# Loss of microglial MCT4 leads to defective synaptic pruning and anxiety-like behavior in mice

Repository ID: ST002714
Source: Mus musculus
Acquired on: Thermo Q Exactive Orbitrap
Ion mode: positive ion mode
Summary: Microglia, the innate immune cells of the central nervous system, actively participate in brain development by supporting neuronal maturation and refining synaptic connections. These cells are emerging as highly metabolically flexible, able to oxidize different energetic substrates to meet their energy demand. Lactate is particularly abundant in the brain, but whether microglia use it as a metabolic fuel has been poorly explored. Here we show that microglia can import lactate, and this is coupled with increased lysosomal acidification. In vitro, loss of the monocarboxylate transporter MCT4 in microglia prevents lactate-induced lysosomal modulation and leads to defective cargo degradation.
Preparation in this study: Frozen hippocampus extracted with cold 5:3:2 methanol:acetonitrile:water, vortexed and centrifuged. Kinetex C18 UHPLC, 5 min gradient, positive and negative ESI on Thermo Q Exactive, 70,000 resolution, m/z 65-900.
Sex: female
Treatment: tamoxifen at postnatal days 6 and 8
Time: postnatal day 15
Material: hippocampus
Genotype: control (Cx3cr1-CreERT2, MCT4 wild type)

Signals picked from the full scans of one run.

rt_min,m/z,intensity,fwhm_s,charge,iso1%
0.12,107.951,3.9e4,6,-,-
0.12,249.970,3.7e4,5,-,-
0.12,141.994,3.3e4,7,-,-
0.12,169.009,3.3e4,5,-,-
0.12,171.138,3.1e4,3,-,-
0.12,174.977,2.7e4,3,-,-
0.13,133.975,8.9e4,5,-,-
0.13,104.532,5.0e4,7,-,-
0.13,170.961,4.1e4,7,-,-
0.13,231.971,4.0e4,9,-,-
0.13,131.997,3.5e4,5,-,-
0.13,85.028,2.8e4,3,-,-
0.13,154.984,1.6e5,5,-,-
0.13,155.001,4.6e4,4,-,-
0.13,82.519,4.4e4,5,-,-
0.13,307.083,4.2e4,8,-,-
0.13,186.118,3.3e4,10,-,-
0.14,93.024,3.7e4,5,-,-
0.14,232.928,3.7e4,3,-,-
0.14,167.006,3.5e4,5,-,-
0.14,303.884,3.0e4,2,-,-
0.15,116.524,4.0e4,3,-,-
0.15,86.006,4.0e4,3,-,-
0.15,125.972,3.6e4,3,-,-
0.15,110.009,3.6e4,14,-,-
0.15,133.979,3.4e4,4,-,-
0.15,154.942,2.9e4,6,-,-
0.15,142.991,2.9e4,2,-,-
0.15,126.028,2.6e4,7,-,-
0.15,127.112,3.2e4,10,-,-
0.15,141.979,3.0e4,5,-,-
0.16,129.091,3.6e4,4,-,-
0.17,139.999,4.3e4,20,-,-
0.17,227.128,3.9e4,13,-,-
0.17,184.486,3.9e4,3,-,-
0.17,112.510,3.4e4,3,-,-
0.17,154.984,1.4e5,7,-,-
0.17,112.519,5.3e4,10,-,-
0.17,78.500,4.4e4,7,-,-
0.17,157.029,4.1e4,17,-,-
0.17,124.087,3.6e4,12,-,-
0.17,215.016,3.6e4,14,-,-
0.17,236.957,3.4e4,3,-,-
0.17,181.084,3.4e4,4,-,-
0.17,97.040,3.2e4,5,-,-
0.17,115.029,3.0e4,2,-,-
0.17,189.980,3.0e4,3,-,-
0.17,348.070,2.9e4,6,-,-
0.17,72.045,2.7e4,5,-,-
0.17,168.990,2.7e4,2,-,-
0.17,275.938,2.7e4,3,-,-
0.18,125.961,3.0e4,5,-,-
0.18,185.154,2.8e4,3,-,-
0.19,130.492,4.1e4,10,-,-
0.19,100.513,3.3e4,2,-,-
0.19,117.970,3.3e4,8,-,-
0.19,87.055,3.2e4,5,-,-
0.20,111.023,6.6e4,2,-,-
0.20,141.964,3.9e4,2,-,-
0.20,140.991,3.1e4,5,-,-
0.20,131.011,2.8e4,3,-,-
0.20,275.960,5.0e4,8,-,-
0.20,183.138,3.9e4,9,-,-
0.20,100.030,3.8e4,2,-,-
0.20,172.953,3.4e4,3,-,-
0.20,187.960,2.3e4,2,-,-
0.21,88.525,4.8e4,14,-,-
0.21,211.132,4.1e4,24,-,-
0.21,98.961,3.9e4,2,-,-
0.21,150.014,3.6e4,4,-,-
0.21,89.002,3.4e4,2,-,-
0.21,112.956,3.3e4,6,-,-
0.21,109.516,2.5e4,2,-,-
0.22,142.967,3.8e4,3,-,-
0.22,232.928,3.6e4,4,-,-
0.22,260.924,3.5e4,4,-,-
0.22,67.510,3.5e4,3,-,-
0.22,145.990,3.2e4,12,-,-
0.22,113.970,3.2e4,5,-,-
0.22,92.024,3.2e4,3,-,-
0.22,119.025,3.0e4,2,-,-
0.22,129.053,2.3e4,4,-,-
0.23,125.003,4.3e4,4,-,-
0.23,117.935,3.1e4,3,-,-
0.23,99.015,3.1e4,4,-,-
0.23,169.009,3.1e4,4,-,-
0.23,126.028,3.0e4,2,-,-
0.23,151.112,2.7e4,8,-,-
0.23,77.999,6.2e5,13,-,-
0.23,195.138,3.9e4,23,-,-
0.24,110.016,2.0e5,10,-,-
0.24,154.984,1.9e5,5,-,-
0.24,113.960,1.6e5,5,-,-
0.24,133.975,8.9e4,4,-,-
0.24,131.969,5.0e4,17,-,-
0.24,235.960,4.7e4,5,-,-
0.24,129.959,3.9e4,6,-,-
0.24,195.121,3.5e4,3,-,-
0.24,231.971,3.3e4,3,-,-
0.24,97.534,3.2e4,5,-,-
0.24,111.055,3.1e4,2,-,-
0.24,326.920,5.6e4,9,-,-
0.24,189.980,4.0e4,3,-,-
0.24,167.006,3.9e4,8,-,-
0.24,212.001,3.7e4,17,-,-
0.24,109.065,3.6e4,16,-,-
0.24,224.996,3.3e4,3,-,-
0.24,124.544,3.3e4,10,-,-
0.24,122.097,3.0e4,15,-,-
0.24,382.837,3.0e4,3,-,-
0.24,169.998,2.9e4,4,-,-
0.25,72.937,2.7e5,22,-,-
0.25,87.092,4.3e4,5,-,-
0.25,197.020,3.7e4,3,-,-
0.25,112.972,2.7e4,2,-,-
0.26,131.980,5.0e4,6,-,-
0.26,153.033,4.6e4,5,-,-
0.26,188.458,4.4e4,9,-,-
0.26,91.528,3.6e4,3,-,-
0.26,168.010,3.4e4,5,-,-
0.26,125.972,3.3e4,5,-,-
0.26,122.060,2.6e4,3,-,-
0.26,146.081,2.6e4,5,-,-
0.26,112.520,5.4e4,9,-,-
0.26,115.029,5.1e4,16,-,-
0.26,153.128,2.7e4,6,-,-
0.27,249.970,3.9e4,5,-,-
0.27,167.982,3.9e4,2,-,-
0.27,171.138,3.7e4,8,-,-
0.27,97.040,2.9e4,9,-,-
0.28,143.107,3.1e4,4,-,-
0.28,119.014,2.9e4,8,-,-
0.28,107.951,4.1e4,2,-,-
0.28,123.965,3.1e4,4,-,-
0.28,170.961,3.1e4,6,-,-
0.28,139.498,2.7e4,2,-,-
0.29,111.537,4.7e4,2,-,-
0.29,208.944,3.3e4,4,-,-
0.29,172.953,3.1e4,5,-,-
0.29,329.918,3.0e4,5,-,-
0.29,209.154,2.9e4,3,-,-
0.30,154.984,1.4e5,8,-,-
0.30,154.984,1.4e5,8,-,-
0.30,106.992,4.0e4,19,-,-
0.30,116.524,3.2e4,5,-,-
0.30,225.132,3.0e4,5,-,-
0.31,110.017,1.6e5,10,-,-
0.31,174.999,5.3e4,7,-,-
0.31,131.979,4.9e4,6,-,-
0.31,180.160,4.5e4,21,-,-
0.31,201.018,3.9e4,3,-,-
0.31,138.055,3.7e4,3,-,-
0.31,141.979,3.1e4,2,-,-
0.31,130.050,2.8e4,4,-,-
0.31,193.974,1.5e5,2,-,-
0.31,141.965,4.1e4,3,-,-
0.31,196.040,4.1e4,7,-,-
0.31,132.532,3.7e4,4,-,-
0.31,112.510,3.5e4,4,-,-
0.31,98.961,3.2e4,8,-,-
0.31,124.041,3.2e4,3,-,-
0.31,273.955,2.9e4,2,-,-
0.31,103.532,2.9e4,3,-,-
0.32,133.975,8.7e4,4,-,-
0.32,269.921,4.0e4,5,-,-
0.32,323.888,3.9e4,5,-,-
0.32,199.133,3.7e4,6,-,-
0.32,275.938,3.5e4,3,-,-
0.32,133.927,3.4e4,14,-,-
0.32,120.015,3.4e4,7,-,-
0.32,382.837,3.4e4,9,-,-
0.32,228.232,3.3e4,6,-,-
0.32,348.070,2.8e4,4,-,-
0.32,142.967,2.5e4,5,-,-
0.32,68.993,3.6e5,12,-,-
0.32,226.016,4.3e4,4,-,-
0.32,94.521,3.9e4,14,-,-
0.32,189.980,3.7e4,5,-,-
0.32,78.500,3.6e4,2,-,-
0.33,85.029,3.1e4,6,-,-
0.33,215.016,2.8e4,1,-,-
0.33,129.959,3.9e4,3,-,-
0.34,125.961,3.4e4,15,-,-
0.35,100.033,2.0e5,5,-,-
0.35,94.547,4.1e4,2,-,-
0.35,169.009,3.1e4,2,-,-
0.35,227.128,2.9e4,2,-,-
0.35,157.123,2.6e4,5,-,-
0.35,81.519,1.6e5,2,-,-
0.35,72.009,4.5e4,9,-,-
0.35,199.076,3.6e4,9,-,-
0.36,113.968,1.4e5,8,-,-
0.36,80.016,2.4e4,3,-,-
0.36,88.525,5.2e4,10,-,-
0.36,89.002,3.3e4,5,-,-
0.36,86.007,2.7e4,3,-,-
0.37,110.016,1.5e5,3,-,-
0.37,136.076,4.1e4,14,-,-
0.37,131.082,4.0e4,4,-,-
0.37,118.065,3.1e4,4,-,-
